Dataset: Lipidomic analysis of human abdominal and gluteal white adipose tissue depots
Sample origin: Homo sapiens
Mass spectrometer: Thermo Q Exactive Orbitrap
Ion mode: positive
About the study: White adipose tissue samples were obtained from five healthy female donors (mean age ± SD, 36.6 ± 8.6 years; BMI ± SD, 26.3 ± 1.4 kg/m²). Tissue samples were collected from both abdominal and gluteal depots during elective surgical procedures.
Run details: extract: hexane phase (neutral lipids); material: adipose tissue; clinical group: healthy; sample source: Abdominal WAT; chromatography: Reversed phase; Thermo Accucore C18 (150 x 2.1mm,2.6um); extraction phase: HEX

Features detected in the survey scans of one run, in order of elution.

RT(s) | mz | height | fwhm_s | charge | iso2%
280 | 607.0966 | 6.8e4 | 32 | - | -
283 | 303.2901 | 3.1e5 | 13 | - | -
283 | 748.5391 | 2.1e5 | 80 | - | -
283 | 813.5749 | 1.6e5 | 48 | 1 | -
283 | 320.3167 | 1.5e5 | 11 | - | -
283 | 325.2722 | 1.5e5 | 24 | - | -
283 | 504.7031 | 1.2e5 | 74 | - | -
286 | 491.3757 | 2.9e5 | 109 | 2 | -
286 | 791.5618 | 2.1e5 | 72 | 1 | -
286 | 548.3947 | 1.6e5 | 82 | - | -
286 | 534.3877 | 9.5e4 | 50 | - | -
286 | 519.7131 | 8.7e4 | 37 | - | -
286 | 270.3162 | 8.6e4 | 157 | - | -
288 | 431.3846 | 1.2e5 | 66 | - | -
288 | 680.4824 | 7.9e4 | 256 | - | -
288 | 880.8278 | 6.9e4 | 37 | - | -
288 | 358.8549 | 6.9e4 | 13 | - | -
288 | 340.3582 | 6.7e4 | 205 | - | -
288 | 431.8591 | 6.1e4 | 213 | - | -
291 | 326.3060 | 2.4e5 | 11 | - | -
291 | 519.0442 | 1.9e5 | 72 | - | -
291 | 533.7196 | 1.9e5 | 80 | - | -
291 | 447.3490 | 1.5e5 | 120 | - | -
291 | 592.7559 | 1.1e5 | 37 | - | -
291 | 876.6646 | 1.0e5 | 88 | - | -
291 | 779.6603 | 7.2e4 | 237 | - | -
291 | 544.4236 | 6.6e4 | 229 | - | -
294 | 747.5358 | 5.4e5 | 77 | - | -
294 | 469.3629 | 2.6e5 | 64 | - | -
294 | 363.2526 | 1.8e5 | 16 | - | -
294 | 414.1839 | 1.2e5 | 514 | - | -
294 | 356.2790 | 1.1e5 | 16 | - | -
294 | 577.7458 | 1.0e5 | 74 | - | -
294 | 414.8688 | 9.1e4 | 242 | - | -
294 | 611.5465 | 7.0e4 | 48 | - | -
294 | 414.3219 | 6.5e4 | 29 | - | -
294 | 253.1805 | 6.2e4 | 13 | - | -
296 | 362.2988 | 7.3e5 | 13 | 2 | -
296 | 723.5900 | 4.1e5 | 13 | - | -
296 | 519.3750 | 4.0e5 | 16 | - | -
296 | 704.5127 | 3.7e5 | 82 | - | -
296 | 468.3586 | 2.9e5 | 13 | - | -
296 | 563.0704 | 1.6e5 | 72 | 3 | -
296 | 832.6374 | 1.4e5 | 85 | - | -
296 | 373.9006 | 1.1e5 | 426 | - | -
299 | 534.0539 | 2.1e5 | 48 | - | -
299 | 792.0634 | 2.0e5 | 72 | - | -
299 | 504.3688 | 1.8e5 | 42 | - | -
299 | 408.3097 | 1.6e5 | 82 | - | -
299 | 788.6109 | 1.5e5 | 96 | - | -
299 | 814.0767 | 1.3e5 | 66 | - | -
299 | 268.1994 | 7.2e4 | 32 | - | -
299 | 836.7351 | 7.1e4 | 258 | - | -
299 | 338.3427 | 5.8e4 | 32 | - | -
302 | 458.4217 | 3.0e5 | 16 | - | -
302 | 340.2851 | 2.9e5 | 13 | - | -
302 | 612.5051 | 1.3e5 | 106 | - | -
302 | 436.8718 | 6.7e4 | 24 | - | -
304 | 395.3895 | 1.5e5 | 21 | - | -
304 | 285.2067 | 1.2e5 | 575 | - | -
304 | 412.4161 | 1.2e5 | 16 | - | -
304 | 422.3852 | 8.9e4 | 61 | - | -
307 | 638.4733 | 6.0e5 | 74 | - | -
307 | 748.0372 | 4.2e5 | 72 | - | -
307 | 638.9747 | 1.7e5 | 80 | - | -
307 | 424.8981 | 1.5e5 | 530 | - | -
307 | 492.8855 | 9.0e4 | 271 | - | -
307 | 441.8885 | 8.8e4 | 482 | - | -
307 | 311.9298 | 7.4e4 | 37 | - | -
310 | 725.5224 | 8.6e5 | 77 | 2 | -
310 | 288.9227 | 5.8e5 | 556 | - | -
310 | 660.9878 | 1.7e5 | 72 | - | -
310 | 550.9221 | 1.5e5 | 59 | - | -
310 | 744.5849 | 1.4e5 | 98 | - | -
310 | 700.5583 | 1.4e5 | 93 | - | -
310 | 317.3057 | 1.3e5 | 74 | - | -
310 | 730.5248 | 6.9e4 | 16 | - | -
312 | 628.1963 | 1.3e6 | 13 | 1 | 43
312 | 340.3946 | 4.7e5 | 117 | 1 | -
312 | 616.9615 | 1.9e5 | 74 | - | -
312 | 568.4793 | 1.3e5 | 96 | - | -
312 | 705.0142 | 1.2e5 | 80 | - | -
312 | 378.3587 | 1.1e5 | 93 | - | -
312 | 483.8439 | 9.3e4 | 72 | - | -
312 | 499.0804 | 7.3e4 | 21 | - | -
312 | 315.2538 | 7.0e4 | 42 | - | -
315 | 681.4962 | 1.3e6 | 80 | 2 | -
315 | 703.5094 | 1.0e6 | 82 | 2 | -
315 | 444.4423 | 5.9e5 | 27 | 1 | -
315 | 371.1021 | 1.5e5 | 69 | - | -
315 | 656.5306 | 9.8e4 | 90 | - | -
315 | 270.2151 | 7.6e4 | 29 | - | -
315 | 257.1906 | 6.9e4 | 19 | - | -
318 | 659.4831 | 1.5e6 | 77 | 2 | -
318 | 571.9323 | 1.5e6 | 72 | 1 | -
318 | 594.9484 | 1.9e5 | 69 | - | -
318 | 1124.8273 | 1.4e5 | 69 | 1 | -
320 | 310.3111 | 3.5e5 | 24 | - | -
323 | 1081.8036 | 1.2e5 | 67 | - | -
323 | 642.5333 | 7.1e4 | 27 | - | -
323 | 302.1452 | 6.7e4 | 21 | - | -
326 | 527.4044 | 1.8e6 | 66 | 2 | -
326 | 616.4605 | 6.2e5 | 69 | - | -
326 | 463.3195 | 5.7e5 | 11 | - | -
326 | 423.3291 | 3.5e5 | 21 | - | -
326 | 992.7478 | 3.1e5 | 61 | - | -
326 | 328.3217 | 1.7e5 | 168 | - | -
326 | 1037.7776 | 1.5e5 | 61 | - | -
326 | 544.4233 | 8.7e4 | 56 | - | -
326 | 328.3581 | 8.2e4 | 16 | - | -
326 | 415.1067 | 7.5e4 | 37 | - | -
328 | 955.5927 | 1.8e6 | 16 | 1 | -
328 | 593.9454 | 1.5e6 | 69 | 2 | -
328 | 505.3912 | 1.5e6 | 67 | 1 | -
328 | 483.3783 | 9.6e5 | 64 | 2 | -
328 | 524.4537 | 1.4e5 | 93 | - | -
328 | 1168.8532 | 1.1e5 | 59 | - | -
328 | 344.2441 | 8.1e4 | 16 | - | -
331 | 279.1598 | 1.5e6 | 43 | 1 | -
331 | 803.5451 | 7.4e5 | 11 | 1 | -
331 | 422.3275 | 7.0e5 | 64 | - | -
331 | 454.2940 | 5.6e5 | 32 | 1 | -
331 | 572.4343 | 5.6e5 | 69 | - | -
331 | 490.3759 | 1.3e5 | 300 | - | -
331 | 480.3697 | 1.2e5 | 40 | - | -
331 | 558.4025 | 1.1e5 | 53 | - | -
331 | 363.2290 | 9.9e4 | 306 | - | -
331 | 456.1417 | 7.7e4 | 221 | - | -
334 | 540.4277 | 4.1e5 | 11 | - | -
334 | 948.7216 | 4.0e5 | 56 | 1 | -
334 | 450.3590 | 2.5e5 | 85 | 1 | -
334 | 993.7513 | 1.9e5 | 61 | - | -
334 | 840.6578 | 1.8e5 | 21 | - | -
334 | 306.8525 | 1.8e5 | 599 | - | -
334 | 845.6141 | 1.7e5 | 13 | - | -
334 | 481.2563 | 1.7e5 | 11 | - | -
334 | 261.1492 | 1.6e5 | 27 | - | -
334 | 480.4275 | 1.5e5 | 85 | - | -
334 | 504.3901 | 1.3e5 | 295 | - | -
334 | 473.3251 | 1.2e5 | 13 | - | -
334 | 291.1959 | 1.0e5 | 493 | - | -
334 | 688.4995 | 8.1e4 | 21 | - | -
334 | 491.1129 | 6.9e4 | 19 | - | -
336 | 549.9193 | 1.3e6 | 69 | - | -
336 | 378.2496 | 9.1e5 | 522 | - | -
336 | 904.6954 | 4.8e5 | 61 | 1 | -
336 | 458.4216 | 3.3e5 | 13 | - | -
336 | 266.1734 | 2.3e5 | 29 | - | -
336 | 1080.8007 | 1.9e5 | 64 | - | -
336 | 659.2888 | 1.2e5 | 133 | - | -
336 | 294.2413 | 1.0e5 | 82 | - | -
336 | 536.3906 | 9.1e4 | 24 | - | -
336 | 358.1514 | 8.5e4 | 37 | - | -
339 | 554.4797 | 7.7e5 | 13 | 1 | -
339 | 461.3647 | 5.4e5 | 64 | 2 | -
339 | 259.1547 | 4.0e5 | 498 | - | -
339 | 411.1729 | 8.0e4 | 43 | - | -
339 | 268.1996 | 7.9e4 | 111 | - | -
342 | 402.3587 | 1.5e6 | 11 | - | -
342 | 783.5764 | 1.0e6 | 13 | - | -
342 | 430.3904 | 4.6e5 | 8 | - | -
342 | 528.4081 | 4.3e5 | 72 | - | -
342 | 1036.7746 | 2.6e5 | 61 | - | -
342 | 436.4005 | 2.6e5 | 16 | - | -
342 | 474.3804 | 2.0e5 | 726 | - | -
342 | 273.2625 | 1.5e5 | 554 | - | -
342 | 528.9090 | 1.1e5 | 56 | - | -
342 | 328.0823 | 9.1e4 | 27 | - | -
342 | 586.5423 | 8.2e4 | 29 | - | -
342 | 478.3375 | 8.0e4 | 35 | - | -
342 | 532.4222 | 7.6e4 | 24 | - | -
344 | 505.8930 | 8.6e5 | 61 | - | -
344 | 816.6426 | 5.4e5 | 59 | 1 | 15
344 | 860.6689 | 5.3e5 | 59 | 1 | 16
344 | 451.3197 | 3.2e5 | 13 | - | -
344 | 518.4069 | 1.6e5 | 370 | - | -
344 | 919.8157 | 8.6e4 | 27 | - | -
344 | 259.1332 | 8.0e4 | 32 | - | -
344 | 446.3487 | 7.6e4 | 43 | - | -
347 | 550.3910 | 1.8e6 | 11 | 1 | -
347 | 478.1795 | 2.9e5 | 51 | 1 | -
347 | 392.2661 | 1.8e5 | 186 | - | -
347 | 556.8615 | 8.7e4 | 21 | - | -
347 | 746.5645 | 7.6e4 | 24 | - | -
350 | 829.6187 | 2.9e5 | 24 | 1 | -
350 | 392.3743 | 2.6e5 | 16 | - | -
350 | 824.6632 | 2.4e5 | 24 | 1 | -
350 | 484.3815 | 2.3e5 | 56 | - | -
350 | 298.3112 | 1.8e5 | 35 | - | -
350 | 386.4002 | 1.4e5 | 35 | - | -
350 | 375.3476 | 1.2e5 | 37 | - | -
352 | 772.6165 | 5.5e5 | 59 | 1 | 13
352 | 932.6272 | 4.8e5 | 13 | 1 | -
352 | 953.5562 | 1.6e5 | 13 | - | -
352 | 405.3011 | 1.1e5 | 53 | - | -
352 | 817.5747 | 9.3e4 | 290 | - | -
355 | 427.2834 | 1.0e5 | 24 | - | -
358 | 372.3283 | 1.1e6 | 8 | - | -
360 | 338.3423 | 9.2e5 | 11 | - | -
360 | 459.3035 | 8.7e5 | 61 | 1 | -
360 | 519.3605 | 1.1e5 | 43 | - | -
360 | 538.1467 | 8.9e4 | 27 | - | -
360 | 571.4615 | 8.7e4 | 40 | - | -
360 | 528.4279 | 7.9e4 | 58 | - | -
360 | 341.2330 | 7.6e4 | 32 | - | -
360 | 315.2537 | 7.0e4 | 24 | - | -
360 | 603.5361 | 6.5e4 | 16 | - | -
363 | 476.3303 | 1.3e6 | 61 | 1 | -
363 | 728.5898 | 5.0e5 | 56 | 1 | -
363 | 684.5630 | 4.6e5 | 50 | 1 | -
363 | 377.3276 | 8.3e4 | 19 | - | -
363 | 779.6604 | 7.3e4 | 19 | - | -
366 | 702.2155 | 1.7e6 | 11 | 1 | 48
366 | 504.3616 | 1.3e6 | 59 | 1 | 7
366 | 481.2854 | 4.5e5 | 56 | 1 | -
366 | 364.3583 | 1.8e5 | 21 | - | -
366 | 497.2595 | 1.6e5 | 43 | - | -
366 | 334.8764 | 1.0e5 | 450 | - | -
366 | 342.3740 | 7.9e4 | 40 | - | -
366 | 554.4205 | 6.6e4 | 19 | - | -
366 | 722.5951 | 6.5e4 | 24 | - | -
366 | 267.2326 | 6.1e4 | 21 | - | -
371 | 457.2728 | 5.1e5 | 50 | 1 | -
371 | 640.5371 | 3.8e5 | 56 | 1 | -
371 | 454.4633 | 8.1e4 | 18 | - | -
371 | 336.1296 | 7.9e4 | 48 | - | -
374 | 476.3541 | 4.4e5 | 8 | - | -
374 | 437.4368 | 8.2e4 | 16 | - | -
374 | 674.4133 | 6.3e4 | 29 | - | -
376 | 464.3751 | 1.4e6 | 53 | 1 | -
376 | 376.3156 | 6.7e5 | 13 | 2 | -
376 | 596.5111 | 3.8e5 | 50 | 1 | -
376 | 751.6226 | 3.0e5 | 24 | - | -
376 | 354.3012 | 2.4e5 | 13 | - | -
376 | 546.4380 | 9.7e4 | 74 | - | -
379 | 801.5547 | 4.4e5 | 11 | - | -
379 | 822.4837 | 2.6e5 | 16 | - | -
379 | 279.1808 | 7.9e4 | 82 | - | -
382 | 565.4060 | 1.0e6 | 11 | 1 | -
382 | 432.3012 | 6.7e5 | 11 | - | -
382 | 656.5110 | 1.2e5 | 34 | - | -
382 | 661.4671 | 8.5e4 | 21 | - | -
382 | 879.7484 | 7.4e4 | 50 | - | -
382 | 391.8302 | 6.5e4 | 13 | - | -
382 | 302.2334 | 6.5e4 | 18 | - | -
382 | 779.6606 | 6.3e4 | 21 | - | -
384 | 552.4849 | 3.6e5 | 53 | 1 | -
384 | 356.9104 | 1.6e5 | 738 | - | -
384 | 324.3270 | 1.6e5 | 53 | - | -
384 | 365.2785 | 9.4e4 | 58 | - | -
384 | 414.8689 | 8.2e4 | 138 | - | -
384 | 327.3460 | 6.9e4 | 37 | - | -
384 | 765.6453 | 6.7e4 | 13 | - | -
387 | 423.3272 | 3.4e5 | 11 | - | -
387 | 421.3224 | 9.2e4 | 34 | - | -
387 | 466.3815 | 8.4e4 | 19 | - | -
387 | 341.2331 | 8.3e4 | 34 | - | -
387 | 642.4716 | 8.2e4 | 72 | - | -
387 | 544.4241 | 6.7e4 | 29 | - | -
387 | 476.3088 | 6.5e4 | 19 | - | -
387 | 552.3938 | 6.3e4 | 24 | - | -
389 | 525.3120 | 1.4e6 | 11 | 1 | -
389 | 450.3380 | 9.9e5 | 8 | 1 | -
389 | 472.3199 | 5.7e5 | 8 | - | -
389 | 551.3945 | 9.6e4 | 19 | - | -
389 | 293.1749 | 9.5e4 | 61 | - | -
389 | 453.8626 | 7.7e4 | 66 | - | -
389 | 356.2896 | 6.9e4 | 32 | - | -
392 | 508.4587 | 3.6e5 | 53 | - | -
392 | 386.4003 | 1.2e5 | 21 | - | -
392 | 399.3481 | 8.5e4 | 45 | - | -
392 | 322.2725 | 7.7e4 | 50 | - | -
392 | 362.2909 | 7.6e4 | 69 | - | -
392 | 304.1551 | 6.0e4 | 19 | - | -
395 | 427.3584 | 2.7e5 | 11 | - | -
395 | 259.1333 | 1.0e5 | 82 | - | -
395 | 344.2439 | 7.2e4 | 40 | - | -
395 | 454.8664 | 6.5e4 | 16 | - | -
397 | 683.3685 | 8.9e4 | 61 | - | -
397 | 325.2015 | 6.8e4 | 27 | - | -
400 | 312.3269 | 1.7e6 | 18 | 1 | -
400 | 490.4027 | 3.7e5 | 37 | - | -
400 | 447.3843 | 3.0e5 | 13 | - | -
400 | 460.3649 | 1.8e5 | 239 | - | -
403 | 502.4117 | 3.5e5 | 56 | 1 | -
403 | 495.3573 | 1.9e5 | 34 | - | -
403 | 509.4623 | 1.1e5 | 45 | - | -
403 | 561.3396 | 1.0e5 | 32 | - | -
403 | 372.1671 | 7.5e4 | 74 | - | -
403 | 255.1961 | 7.1e4 | 29 | - | -
405 | 565.4062 | 2.5e5 | 13 | - | -
405 | 407.3145 | 8.4e4 | 42 | - | -
408 | 478.3905 | 1.1e6 | 56 | 1 | -
408 | 338.3425 | 9.6e5 | 11 | 1 | -
408 | 471.2886 | 3.5e5 | 32 | 1 | -
408 | 400.4161 | 1.3e5 | 26 | - | -
408 | 294.2413 | 1.1e5 | 69 | - | -
411 | 446.3168 | 5.1e5 | 11 | - | -
411 | 659.2890 | 1.2e5 | 64 | - | -
411 | 411.1201 | 7.9e4 | 42 | - | -
411 | 376.2707 | 7.0e4 | 29 | - | -
413 | 552.1985 | 1.1e6 | 32 | 1 | 30
413 | 509.3256 | 9.8e5 | 40 | 1 | 9
413 | 327.2537 | 9.3e5 | 42 | 1 | -
413 | 434.3762 | 1.7e5 | 13 | - | -
413 | 371.1020 | 1.4e5 | 35 | - | -
413 | 426.3953 | 8.0e4 | 21 | - | -
413 | 272.9452 | 6.9e4 | 13 | - | -
416 | 464.4324 | 3.8e5 | 50 | 1 | -
416 | 326.3426 | 3.1e5 | 58 | - | -
416 | 467.3147 | 1.4e5 | 29 | - | -
416 | 504.8612 | 6.9e4 | 16 | - | -
419 | 971.7541 | 1.6e5 | 40 | - | -
419 | 612.1657 | 1.3e5 | 29 | - | -
419 | 257.1002 | 1.0e5 | 183 | - | -
419 | 528.4273 | 8.1e4 | 43 | - | -
419 | 422.8828 | 7.6e4 | 29 | - | -
419 | 269.1755 | 7.1e4 | 32 | - | -
421 | 445.3330 | 1.8e5 | 29 | - | -
421 | 907.7784 | 7.9e4 | 66 | - | -
424 | 776.2344 | 1.5e6 | 13 | 1 | 55
424 | 687.4165 | 4.1e5 | 11 | - | -
424 | 445.3691 | 2.6e5 | 11 | - | -
424 | 340.3583 | 2.0e5 | 88 | - | -
424 | 969.7396 | 1.5e5 | 16 | - | -
424 | 881.7601 | 1.4e5 | 85 | - | -
424 | 837.7752 | 7.5e4 | 117 | - | -
424 | 747.5364 | 6.6e4 | 11 | - | -
427 | 710.4924 | 4.9e5 | 11 | 1 | -
427 | 964.7837 | 1.1e5 | 19 | - | -
427 | 294.8793 | 8.8e4 | 95 | - | -
427 | 257.1906 | 8.2e4 | 56 | - | -
427 | 894.8082 | 7.1e4 | 27 | - | -
427 | 259.1911 | 5.9e4 | 21 | - | -
429 | 568.4591 | 5.0e5 | 11 | - | -
429 | 420.4060 | 3.9e5 | 45 | 1 | -
429 | 427.3585 | 2.3e5 | 19 | - | -
429 | 403.3791 | 1.3e5 | 48 | - | -
429 | 972.7578 | 1.1e5 | 32 | - | -
429 | 571.4620 | 7.8e4 | 50 | - | -
429 | 624.8482 | 6.8e4 | 29 | - | -
432 | 453.3261 | 1.0e5 | 210 | - | -
432 | 601.4415 | 8.4e4 | 29 | - | -
432 | 375.8450 | 7.6e4 | 255 | - | -
432 | 486.3795 | 6.8e4 | 19 | - | -
434 | 447.3158 | 1.8e5 | 40 | - | -
434 | 910.7155 | 1.1e5 | 13 | - | -
434 | 308.2803 | 7.9e4 | 48 | - | -
434 | 262.8886 | 7.6e4 | 183 | - | -
437 | 510.3571 | 3.0e5 | 21 | 1 | -
437 | 289.1804 | 1.7e5 | 42 | - | -
437 | 469.3030 | 1.4e5 | 32 | - | -
437 | 447.3223 | 1.3e5 | 35 | - | -
437 | 558.4030 | 1.2e5 | 234 | - | -
437 | 966.7987 | 7.9e4 | 37 | - | -
437 | 456.1421 | 7.7e4 | 61 | - | -
440 | 915.6704 | 1.3e6 | 19 | 1 | 19
440 | 537.3145 | 1.1e6 | 11 | - | -
440 | 582.3721 | 8.6e5 | 8 | - | -
440 | 376.3067 | 2.0e5 | 642 | - | -
440 | 536.4337 | 1.1e5 | 19 | - | -
440 | 315.2539 | 7.7e4 | 96 | - | -
440 | 864.8032 | 7.6e4 | 109 | - | -
440 | 458.3494 | 6.8e4 | 27 | - | -
442 | 366.3738 | 4.9e5 | 11 | - | -
442 | 859.6082 | 2.4e5 | 21 | - | -
442 | 359.3529 | 1.8e5 | 43 | - | -
442 | 931.6447 | 9.8e4 | 11 | - | -
442 | 448.2932 | 9.0e4 | 128 | - | -
442 | 765.6453 | 7.4e4 | 128 | - | -
442 | 396.9081 | 7.1e4 | 50 | - | -
445 | 461.3993 | 2.1e5 | 13 | - | -
445 | 376.3793 | 1.6e5 | 43 | - | -
445 | 328.3582 | 7.2e4 | 72 | - | -
448 | 915.7068 | 7.5e5 | 11 | 1 | -
448 | 414.4317 | 3.2e5 | 27 | 1 | -
448 | 272.9452 | 8.4e4 | 16 | - | -
450 | 448.3920 | 1.3e6 | 11 | 1 | -
450 | 431.3532 | 1.1e6 | 13 | 1 | -
450 | 556.3657 | 1.7e5 | 21 | 1 | -
450 | 642.4722 | 9.4e4 | 42 | - | -
450 | 283.2274 | 8.3e4 | 306 | - | -
450 | 623.4544 | 8.2e4 | 82 | - | -
450 | 863.7916 | 7.7e4 | 53 | - | -
450 | 546.4016 | 7.4e4 | 24 | - | -
450 | 853.8021 | 6.6e4 | 45 | - | -
453 | 425.3639 | 4.5e5 | 35 | 1 | -
453 | 427.3794 | 4.0e5 | 13 | - | -
453 | 444.4062 | 2.6e5 | 16 | - | -
453 | 472.4377 | 1.9e5 | 29 | - | -
453 | 492.4432 | 1.2e5 | 29 | - | -
453 | 483.8432 | 9.3e4 | 29 | - | -
453 | 446.3490 | 8.3e4 | 106 | - | -
453 | 496.5105 | 7.8e4 | 32 | - | -
453 | 443.3535 | 7.3e4 | 61 | - | -
453 | 598.4457 | 7.1e4 | 98 | - | -
453 | 259.9162 | 6.2e4 | 27 | - | -
456 | 649.4033 | 4.7e5 | 16 | - | -
456 | 447.3809 | 2.2e5 | 40 | - | -
456 | 470.4212 | 1.6e5 | 48 | - | -
